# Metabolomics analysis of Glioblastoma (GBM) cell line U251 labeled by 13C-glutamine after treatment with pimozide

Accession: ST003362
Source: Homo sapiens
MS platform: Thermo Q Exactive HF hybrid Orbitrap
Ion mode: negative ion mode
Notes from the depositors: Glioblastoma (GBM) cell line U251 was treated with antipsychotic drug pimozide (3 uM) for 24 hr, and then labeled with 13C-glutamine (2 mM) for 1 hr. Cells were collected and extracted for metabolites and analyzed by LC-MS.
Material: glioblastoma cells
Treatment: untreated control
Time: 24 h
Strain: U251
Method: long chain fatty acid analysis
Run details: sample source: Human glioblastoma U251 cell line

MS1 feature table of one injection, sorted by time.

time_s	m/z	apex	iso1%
613	550.371	1.3e5	20
613	340.250	1.2e5	-
613	660.262	7.4e4	49
613	508.341	5.7e4	-
613	585.332	5.4e4	-
613	625.135	7.6e4	56
613	670.336	7.5e4	-
614	597.306	2.6e5	-
614	598.309	7.9e4	-
615	376.271	6.3e4	-
615	295.155	1.2e5	-
615	524.334	1.4e5	33
615	522.320	7.5e4	28
616	612.333	2.6e5	34
616	519.312	6.5e4	-
616	626.349	1.7e5	38
616	512.335	6.9e4	31
616	595.290	1.4e5	30
617	345.188	9.4e4	33
618	536.357	6.1e4	-
618	325.239	1.5e5	23
619	253.144	6.7e4	-
619	631.021	5.5e4	-
619	397.078	1.1e5	31
619	267.159	5.7e4	-
619	365.141	1.9e5	23
619	314.083	8.7e4	-
619	257.176	7.2e4	-
619	300.152	5.0e4	-
619	636.261	5.3e4	-
619	533.049	4.9e4	-
620	299.202	6.2e4	-
620	314.234	5.9e4	-
620	197.155	2.9e5	13
620	379.157	1.5e5	23
620	404.151	5.6e4	-
621	697.405	1.3e5	-
621	422.268	1.0e5	30
621	482.261	7.0e4	-
621	683.389	1.2e5	-
